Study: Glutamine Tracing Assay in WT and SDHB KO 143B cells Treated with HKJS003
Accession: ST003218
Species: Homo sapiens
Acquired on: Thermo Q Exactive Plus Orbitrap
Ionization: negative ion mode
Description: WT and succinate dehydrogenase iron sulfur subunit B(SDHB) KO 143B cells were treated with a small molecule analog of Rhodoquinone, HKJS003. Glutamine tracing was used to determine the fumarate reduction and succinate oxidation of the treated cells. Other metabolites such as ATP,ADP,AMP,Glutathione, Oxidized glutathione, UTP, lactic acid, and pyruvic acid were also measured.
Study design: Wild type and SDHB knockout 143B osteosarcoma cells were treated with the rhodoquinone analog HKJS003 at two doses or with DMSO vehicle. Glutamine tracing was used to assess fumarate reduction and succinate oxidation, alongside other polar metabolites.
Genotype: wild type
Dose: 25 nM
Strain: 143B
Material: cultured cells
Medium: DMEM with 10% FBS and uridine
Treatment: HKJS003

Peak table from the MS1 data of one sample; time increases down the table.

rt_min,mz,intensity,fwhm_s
9.55,232.939,2.2e5,13
9.55,235.950,7.9e4,4
9.55,180.989,7.8e4,12
9.56,432.985,2.9e5,6
9.56,328.938,2.3e5,6
9.58,358.948,2.9e5,10
9.58,326.989,1.2e5,7
9.58,140.071,8.2e4,26
9.58,341.019,8.2e4,14
9.58,150.001,7.3e4,7
9.58,308.058,5.4e4,70
9.58,261.110,5.3e4,12
9.60,137.021,2.9e5,9
9.60,169.086,8.2e4,10
9.60,87.019,6.7e4,13
9.60,84.027,5.8e4,13
9.60,476.959,5.1e4,19
9.60,378.982,5.1e4,20
9.61,593.090,5.1e4,9
9.63,295.989,9.4e4,13
9.63,335.064,8.9e4,12
9.63,335.962,7.7e4,10
9.63,313.006,7.0e4,12
9.63,200.173,6.9e4,45
9.63,331.948,5.8e4,13
9.63,336.062,5.0e4,9
9.63,281.042,1.4e5,7
9.65,94.003,2.9e5,7
9.65,232.990,2.2e5,14
9.65,72.992,2.1e5,16
9.65,278.032,2.1e5,7
9.65,90.027,2.0e5,17
9.65,223.056,1.8e5,13
9.65,74.999,1.7e5,13
9.65,73.019,1.3e5,12
9.65,132.039,1.2e5,35
9.65,267.100,1.2e5,4
9.65,232.084,1.2e5,9
9.65,277.028,1.1e5,7
9.65,134.027,1.1e5,10
9.65,72.016,9.0e4,9
9.65,253.085,7.9e4,7
9.65,242.990,7.5e4,12
9.65,274.026,7.0e4,9
9.65,162.893,6.4e4,13
9.65,222.078,6.2e4,4
9.65,226.084,6.0e4,4
9.65,323.983,6.0e4,12
9.65,244.120,6.0e4,4
9.65,224.058,5.9e4,4
9.65,256.085,5.9e4,9
9.65,231.089,5.9e4,6
9.65,240.100,5.7e4,6
9.65,242.068,5.2e4,6
9.65,238.073,5.2e4,7
9.65,269.079,5.1e4,6
9.65,278.039,1.2e5,9
9.67,275.022,2.8e5,7
9.67,322.986,2.1e5,13
9.67,283.049,2.0e5,7
9.67,260.026,1.9e5,17
9.67,282.045,1.4e5,8
9.67,324.981,1.2e5,10
9.67,277.978,7.7e4,13
9.67,288.132,6.9e4,6
9.67,261.038,6.5e4,10
9.67,503.058,6.2e4,9
9.67,375.954,6.1e4,12
9.67,282.052,5.4e4,9
9.67,447.818,5.3e4,14
9.67,310.999,5.0e4,9
9.70,222.057,2.2e5,13
9.70,429.021,1.7e5,12
9.70,374.957,1.3e5,13
9.70,472.934,9.0e4,14
9.70,238.977,8.7e4,10
9.70,103.034,8.5e4,341
9.70,234.985,8.5e4,13
9.70,96.044,6.3e4,9
9.70,414.846,2.3e5,14
9.72,495.183,3.0e5,14
9.72,278.976,1.9e5,13
9.72,98.973,1.9e5,20
9.72,512.823,1.8e5,16
9.72,150.979,1.6e5,10
9.72,260.125,1.3e5,12
9.72,412.870,1.2e5,17
9.72,376.952,8.5e4,13
9.72,482.171,8.3e4,14
9.72,534.805,7.6e4,18
9.72,213.149,7.5e4,12
9.72,364.945,7.3e4,7
9.72,570.911,7.2e4,10
9.72,315.012,6.5e4,6
9.72,510.861,5.8e4,14
9.72,255.197,5.1e4,4
9.72,386.927,5.0e4,6
9.75,412.883,2.3e5,16
9.75,211.073,1.6e5,16
9.75,199.073,1.4e5,13
9.75,467.152,1.3e5,14
9.75,277.034,1.3e5,12
9.75,203.057,1.1e5,16
9.75,165.019,8.8e4,13
9.75,239.069,6.8e4,7
9.75,246.968,6.2e4,10
9.75,234.100,5.8e4,7
9.75,112.998,5.7e4,12
9.75,269.916,2.0e5,14
9.75,266.922,8.6e4,13
9.75,454.839,7.6e4,23
9.77,225.061,2.3e5,13
9.77,198.893,2.2e5,27
9.77,509.199,1.7e5,13
9.77,158.925,1.7e5,17
9.77,313.116,1.6e5,9
9.77,390.901,1.2e5,13
9.77,152.059,9.6e4,27
9.77,326.935,8.0e4,12
9.77,436.828,7.8e4,17
9.77,308.099,6.2e4,9
9.77,196.950,5.9e4,6
9.77,299.015,5.8e4,13
9.77,330.880,5.5e4,16
9.77,314.113,1.0e5,10
9.79,117.019,2.2e5,10
9.79,182.996,2.0e5,33
9.79,193.073,1.8e5,16
9.79,199.062,1.5e5,16
9.79,198.917,1.5e5,22
9.79,242.105,1.1e5,17
9.79,240.089,1.1e5,4
9.79,149.054,9.9e4,12
9.79,223.074,9.9e4,19
9.79,244.084,8.1e4,10
9.79,356.862,7.5e4,20
9.79,226.085,7.4e4,4
9.79,271.096,7.0e4,4
9.79,227.069,6.6e4,9
9.79,231.100,5.9e4,4
9.79,282.111,5.8e4,4
9.79,296.127,5.2e4,4
9.79,258.100,5.1e4,19
9.79,238.085,4.9e4,4
9.80,434.865,7.9e4,23
9.82,409.146,3.0e5,16
9.82,423.162,2.3e5,19
9.82,179.884,2.1e5,19
9.82,437.178,1.6e5,18
9.82,278.982,8.1e4,9
9.82,265.148,7.5e4,40
9.84,314.881,1.2e5,25
9.84,336.888,1.0e5,25
9.84,176.889,9.3e4,13
9.84,395.130,9.3e4,17
9.84,387.011,8.0e4,10
9.84,394.847,6.0e4,16
9.87,296.820,3.1e5,25
9.87,117.020,1.9e5,9
9.87,200.057,1.4e5,26
9.87,136.990,1.4e5,54
9.87,158.072,1.3e5,16
9.87,142.040,1.2e5,10
9.87,182.047,1.1e5,9
9.87,172.051,1.1e5,9
9.87,148.062,1.0e5,16
9.87,198.899,9.9e4,25
9.87,162.030,9.3e4,10
9.87,226.996,8.2e4,12
9.87,97.028,7.7e4,41
9.87,115.029,7.4e4,7
9.87,388.959,7.4e4,12
9.87,199.097,7.1e4,26
9.87,236.096,7.1e4,13
9.87,131.044,7.0e4,10
9.87,106.044,6.8e4,7
9.87,207.088,6.8e4,6
9.87,249.090,6.5e4,12
9.87,410.149,6.3e4,20
9.87,208.084,6.2e4,10
9.87,264.101,6.0e4,10
9.87,99.008,5.8e4,26
9.87,240.100,5.0e4,6
9.87,259.095,5.0e4,9
9.87,354.839,1.1e5,21
9.89,274.141,1.2e5,13
9.89,535.038,1.1e5,11
9.89,152.985,9.9e4,26
9.89,185.046,9.5e4,7
9.89,188.094,7.0e4,7
9.89,264.474,6.1e4,10
9.89,603.967,5.3e4,13
9.91,263.476,2.9e5,12
9.91,573.964,1.5e5,14
9.91,176.046,1.1e5,16
9.91,545.970,9.6e4,17
9.91,117.045,6.9e4,7
9.91,103.998,5.8e4,49
9.92,426.023,2.3e5,13
9.92,625.936,1.0e5,10
9.94,184.001,3.0e5,14
9.94,508.980,2.6e5,14
9.94,509.977,9.4e4,14
9.94,282.522,8.2e4,7
9.94,215.093,6.5e4,6
9.94,111.044,6.2e4,6
9.96,569.056,1.5e5,10
9.96,170.996,1.1e5,67
9.96,133.065,7.4e4,26
9.97,282.021,3.2e5,12
9.97,530.950,6.1e4,14
9.99,664.974,2.6e5,10
9.99,563.033,6.5e4,13
9.99,98.966,6.4e4,15
9.99,93.000,5.1e4,16
10.01,272.000,1.5e5,14
10.01,587.031,1.2e5,13
10.01,297.820,7.2e4,28
10.01,502.921,6.4e4,12
10.01,150.001,5.3e4,12
10.02,685.008,1.7e5,13
10.02,371.926,6.0e4,12
10.04,116.079,7.4e4,94
10.06,190.048,9.6e4,12
10.06,289.116,6.1e4,11
10.06,293.129,6.0e4,10
10.08,193.065,7.4e4,13
10.08,151.039,6.8e4,15
10.08,164.115,5.3e4,16
10.08,220.084,5.3e4,4
10.11,352.850,1.2e5,33
10.11,123.030,1.0e5,20
10.11,148.062,9.5e4,19
10.11,188.094,9.1e4,19
10.11,126.019,8.3e4,15
10.11,218.068,7.4e4,17
10.11,117.045,7.0e4,12
10.11,136.039,5.5e4,9
10.11,146.046,5.3e4,7
10.11,362.051,5.2e4,10
10.13,319.044,1.4e5,13
10.13,80.010,5.4e4,9
10.13,180.989,5.4e4,17
10.18,72.992,6.1e4,13
10.18,140.071,5.6e4,19
10.18,241.012,1.4e5,12
10.18,571.199,5.0e4,13
10.20,117.019,2.9e5,6
10.20,138.030,2.5e5,9
10.20,135.030,2.4e5,16
10.20,115.014,2.3e5,6
10.20,104.024,2.1e5,6
10.20,160.062,1.9e5,20
10.20,378.982,1.9e5,13
10.20,196.062,1.7e5,19
10.20,135.067,1.7e5,16
10.20,176.046,1.4e5,10
10.20,191.093,1.4e5,17
10.20,137.046,1.4e5,7
10.20,155.036,1.3e5,9
10.20,143.036,1.3e5,9
10.20,199.062,1.3e5,10
10.20,169.051,1.3e5,19
10.20,199.073,1.2e5,19
10.20,176.057,1.2e5,19
10.20,176.082,1.1e5,19
10.20,275.872,1.1e5,38
10.20,84.019,1.1e5,16
10.20,177.041,1.1e5,20
10.20,79.029,1.1e5,10
10.20,170.046,1.0e5,10
10.20,149.035,1.0e5,22
10.20,94.040,9.5e4,12
10.20,267.100,9.5e4,3
10.20,162.030,9.2e4,17
10.20,189.041,9.2e4,9
10.20,172.051,9.1e4,9
10.20,215.093,8.8e4,15
10.20,132.039,8.5e4,28
10.20,218.104,8.5e4,10
10.20,141.066,8.3e4,6
10.20,155.045,7.7e4,71
10.20,84.027,7.6e4,10
10.20,112.003,7.1e4,7
10.20,101.034,7.1e4,10
10.20,212.057,7.0e4,9
10.20,167.057,6.8e4,6
10.20,220.084,6.7e4,4
10.20,190.062,6.4e4,10
10.20,143.045,5.8e4,13
10.20,140.034,5.8e4,12
10.20,231.089,5.3e4,6
10.20,139.014,5.2e4,10
10.20,156.066,5.1e4,7
10.20,160.961,5.0e4,9
10.21,476.959,1.1e5,12
10.23,199.001,1.5e5,12
10.23,416.967,1.2e5,10
10.23,425.081,1.1e5,12
10.23,629.276,1.0e5,11
10.23,436.925,5.5e4,12
10.23,563.114,1.4e5,7
10.23,337.000,8.0e4,10
10.23,643.292,6.2e4,13
10.23,309.098,5.1e4,10
10.25,615.260,1.3e5,11
10.25,349.055,1.3e5,16
10.25,430.098,6.4e4,13
10.25,445.016,5.5e4,10
10.25,404.011,5.5e4,10
10.26,401.061,1.7e5,9
10.26,541.035,5.6e4,10
10.26,308.101,5.0e4,12
10.28,285.073,2.5e5,10
10.28,117.019,1.6e5,7
10.28,203.057,9.3e4,35
10.28,149.054,7.9e4,28
10.28,172.070,7.0e4,12
10.28,162.893,6.3e4,76
10.28,275.089,5.9e4,12
10.28,403.009,2.8e5,12
10.28,601.245,5.4e4,17
10.30,149.060,5.3e4,6
10.33,284.911,2.1e5,22
10.33,286.120,1.8e5,9
10.33,281.103,8.1e4,9
10.33,152.059,7.1e4,28
10.33,150.001,5.7e4,17
10.33,287.117,1.1e5,9
10.35,118.950,1.2e5,81
10.37,155.036,7.8e4,6
10.37,180.077,6.6e4,15
10.37,126.019,6.5e4,35
10.37,169.123,5.9e4,7
10.37,238.910,5.5e4,31
10.40,196.928,5.5e4,22
10.42,271.058,2.1e5,9
10.42,388.994,1.2e5,10
10.42,234.914,6.5e4,42
10.42,129.029,6.2e4,6
10.42,220.900,5.0e4,22
10.42,241.060,4.9e4,19
10.45,294.832,1.6e5,38
10.45,117.019,1.4e5,10
10.45,213.149,7.8e4,38
10.45,141.030,6.7e4,39
10.45,118.004,6.3e4,16
10.47,216.854,2.7e5,54
10.47,136.949,1.1e5,77
10.47,252.925,1.1e5,19
10.47,164.115,7.5e4,44
10.47,136.961,7.3e4,70
10.47,180.989,6.2e4,19
10.47,186.157,5.8e4,17
10.50,168.981,2.0e5,13
10.50,158.943,1.1e5,35
10.50,194.901,8.7e4,6
10.50,146.045,6.5e4,22
10.50,182.996,5.3e4,13
10.52,260.893,5.4e4,22
10.52,295.832,4.9e4,35
10.54,169.123,6.2e4,16
10.57,117.019,1.6e5,9
10.57,196.903,1.5e5,47
10.57,211.073,1.3e5,26
10.57,169.051,1.2e5,6
10.57,155.036,1.1e5,6
10.57,170.046,1.0e5,6
10.57,350.861,1.0e5,31
10.57,199.073,9.8e4,10
10.57,185.046,9.6e4,6
10.57,162.030,9.4e4,7
10.57,148.062,8.8e4,13
10.57,79.029,7.2e4,7
10.57,196.910,6.9e4,31
10.57,132.039,6.9e4,10
10.57,217.854,6.6e4,29
10.57,274.881,6.6e4,32
10.57,161.913,6.4e4,22
10.57,176.941,6.4e4,28
10.57,94.040,6.1e4,6
10.57,182.047,5.9e4,6
10.57,219.088,5.8e4,13
10.57,197.083,5.8e4,6
10.57,91.930,5.7e4,17
10.57,115.920,5.2e4,6
10.57,164.065,5.0e4,9
10.59,273.884,1.6e5,30
10.59,118.932,5.1e4,31
10.59,154.947,5.0e4,16
10.62,242.873,5.2e4,39
10.64,80.010,6.1e4,89
10.65,236.023,1.9e5,11
10.67,192.911,2.3e5,44
10.67,266.901,1.4e5,12
10.67,150.001,6.5e4,6
10.69,166.974,1.5e5,10
10.69,88.987,1.1e5,23
10.69,136.891,1.0e5,105
10.69,219.007,5.0e4,33
